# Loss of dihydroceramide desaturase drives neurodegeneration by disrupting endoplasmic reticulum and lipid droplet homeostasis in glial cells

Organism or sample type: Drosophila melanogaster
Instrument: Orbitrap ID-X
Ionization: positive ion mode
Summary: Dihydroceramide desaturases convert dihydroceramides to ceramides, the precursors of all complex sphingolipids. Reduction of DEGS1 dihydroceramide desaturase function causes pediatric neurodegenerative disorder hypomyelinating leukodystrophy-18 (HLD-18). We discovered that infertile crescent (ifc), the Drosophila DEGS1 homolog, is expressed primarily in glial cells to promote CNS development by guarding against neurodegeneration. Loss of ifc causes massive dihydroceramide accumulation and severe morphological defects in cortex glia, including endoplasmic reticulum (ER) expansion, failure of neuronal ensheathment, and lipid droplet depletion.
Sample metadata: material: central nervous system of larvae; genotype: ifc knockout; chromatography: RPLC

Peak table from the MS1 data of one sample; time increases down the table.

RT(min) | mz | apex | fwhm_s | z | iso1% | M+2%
15.86 | 898.609 | 3.9e4 | 7 | - | - | -
15.86 | 520.333 | 3.8e4 | 13 | - | - | -
15.87 | 1406.021 | 1.1e5 | 6 | 1 | 91 | 43
15.87 | 885.705 | 6.3e4 | 6 | - | - | -
15.87 | 1428.003 | 5.0e4 | 3 | 1 | 87 | 60
15.87 | 980.413 | 4.7e4 | 2 | - | - | -
15.88 | 716.552 | 1.6e5 | 3 | 1 | 53 | -
15.88 | 915.471 | 1.3e5 | 15 | - | - | -
15.88 | 871.689 | 7.7e4 | 9 | 1 | 55 | -
15.88 | 752.543 | 4.0e4 | 5 | - | - | -
15.89 | 744.554 | 7.4e4 | 8 | 1 | 52 | -
15.89 | 822.541 | 7.0e4 | 8 | 1 | 69 | -
15.89 | 431.384 | 1.2e5 | 42 | - | - | -
15.89 | 716.437 | 5.3e4 | 9 | - | - | -
15.90 | 892.486 | 2.4e5 | 14 | - | - | -
15.90 | 762.583 | 1.2e5 | 12 | - | - | -
15.90 | 741.513 | 6.8e4 | 6 | - | - | -
15.90 | 831.658 | 5.0e4 | 3 | 1 | 45 | -
15.90 | 1455.519 | 4.3e4 | 2 | - | - | -
15.91 | 774.575 | 1.0e5 | 5 | - | - | -
15.91 | 761.562 | 8.1e4 | 3 | - | - | -
15.91 | 793.575 | 7.3e4 | 8 | - | - | -
15.91 | 800.475 | 2.0e5 | 13 | 1 | 51 | -
15.91 | 1093.253 | 5.4e4 | 3 | 2 | 103 | -
15.91 | 1444.033 | 3.8e4 | 3 | - | - | -
15.92 | 761.580 | 2.9e5 | 13 | - | - | -
15.92 | 789.611 | 1.2e5 | 10 | - | - | -
15.92 | 1078.259 | 3.9e4 | 4 | - | - | -
15.93 | 1401.039 | 2.5e5 | 6 | - | - | -
15.93 | 802.606 | 1.8e5 | 6 | 1 | 33 | -
15.93 | 750.648 | 1.5e5 | 7 | - | - | -
15.93 | 1477.004 | 1.2e5 | 6 | - | - | -
15.93 | 687.532 | 1.2e5 | 6 | 1 | 17 | -
15.93 | 816.622 | 9.7e4 | 7 | - | - | -
15.93 | 1427.530 | 6.3e4 | 4 | 2 | 136 | -
15.93 | 1425.025 | 5.2e4 | 5 | 1 | 58 | -
15.93 | 1436.516 | 5.0e4 | 2 | - | - | -
15.93 | 776.591 | 5.0e4 | 6 | - | - | -
15.93 | 1469.986 | 4.9e4 | 4 | 1 | 87 | 51
15.93 | 709.007 | 4.7e4 | 5 | 2 | 113 | -
15.93 | 1066.764 | 4.3e4 | 3 | 2 | 107 | -
15.93 | 754.478 | 1.7e5 | 12 | 1 | 59 | -
15.93 | 760.559 | 1.6e5 | 4 | - | - | -
15.93 | 1326.079 | 1.5e5 | 5 | 1 | 97 | 35
15.93 | 893.489 | 1.2e5 | 14 | - | - | -
15.93 | 701.499 | 6.7e4 | 5 | 1 | 55 | -
15.93 | 1439.022 | 5.4e4 | 4 | 2 | 92 | -
15.93 | 735.496 | 5.4e4 | 5 | 1 | 36 | -
15.93 | 1401.541 | 5.4e4 | 2 | - | - | -
15.94 | 764.664 | 1.3e5 | 5 | 1 | 44 | 22
15.94 | 819.649 | 8.8e4 | 13 | 1 | 22 | -
15.94 | 747.496 | 8.4e4 | 5 | 1 | 57 | -
15.94 | 1024.620 | 4.0e4 | 18 | - | - | -
15.95 | 523.528 | 2.7e5 | 6 | 1 | 20 | -
15.95 | 707.508 | 2.5e5 | 7 | 1 | 46 | 21
15.95 | 1402.042 | 2.4e5 | 6 | 1 | 38 | 12
15.95 | 1423.021 | 7.6e4 | 6 | 1 | 103 | -
15.95 | 751.652 | 7.3e4 | 6 | - | - | -
15.95 | 1348.061 | 5.9e4 | 3 | 1 | 62 | -
15.95 | 735.997 | 4.5e4 | 11 | - | - | -
15.95 | 556.530 | 4.4e4 | 13 | - | - | -
15.95 | 790.446 | 4.4e4 | 10 | - | - | -
15.96 | 861.489 | 1.1e5 | 6 | 1 | 46 | -
15.96 | 839.507 | 7.4e4 | 5 | 1 | 57 | -
15.97 | 769.478 | 5.1e4 | 6 | - | - | -
15.97 | 883.471 | 5.1e4 | 6 | - | - | -
15.98 | 792.485 | 4.4e4 | 3 | - | - | -
15.99 | 594.509 | 1.0e5 | 5 | 1 | 44 | -
15.99 | 762.492 | 7.6e4 | 10 | - | - | -
16.00 | 1021.784 | 1.0e5 | 7 | 1 | 40 | -
16.00 | 636.556 | 4.6e4 | 4 | 1 | 43 | -
16.00 | 566.478 | 1.1e5 | 5 | 1 | 47 | -
16.00 | 1145.774 | 4.9e4 | 12 | 1 | 42 | -
16.00 | 1196.235 | 4.4e4 | 6 | - | - | -
16.00 | 829.477 | 3.8e4 | 7 | - | - | -
16.01 | 1475.999 | 1.1e5 | 7 | - | - | -
16.01 | 794.554 | 8.6e4 | 6 | 1 | 50 | -
16.01 | 769.536 | 4.3e4 | 5 | 1 | 56 | -
16.01 | 290.269 | 3.9e4 | 11 | - | - | -
16.01 | 1020.781 | 1.2e5 | 6 | - | - | -
16.01 | 937.453 | 8.9e4 | 16 | - | - | -
16.01 | 790.609 | 7.7e4 | 8 | 1 | 50 | -
16.01 | 768.551 | 6.9e4 | 7 | 1 | 43 | 36
16.01 | 823.460 | 6.0e4 | 14 | - | - | -
16.01 | 784.496 | 4.1e4 | 6 | - | - | -
16.02 | 638.608 | 2.9e5 | 12 | - | - | -
16.02 | 796.629 | 1.4e5 | 5 | 1 | 57 | -
16.02 | 1172.801 | 8.1e4 | 9 | 1 | 75 | 35
16.02 | 1144.771 | 6.6e4 | 9 | - | - | -
16.02 | 936.567 | 5.7e4 | 48 | - | - | -
16.02 | 722.507 | 5.2e4 | 10 | - | - | -
16.02 | 1497.982 | 5.1e4 | 7 | 1 | 104 | -
16.02 | 1478.007 | 4.9e4 | 7 | - | - | -
16.03 | 510.895 | 1.1e5 | 5 | 2 | 63 | -
16.03 | 930.436 | 6.8e4 | 9 | 1 | 47 | -
16.03 | 822.456 | 1.2e5 | 15 | - | - | -
16.03 | 823.482 | 9.8e4 | 9 | 1 | 43 | -
16.04 | 914.468 | 3.1e5 | 15 | - | - | -
16.04 | 776.460 | 7.2e4 | 7 | 1 | 37 | -
16.04 | 818.468 | 4.2e4 | 8 | - | - | -
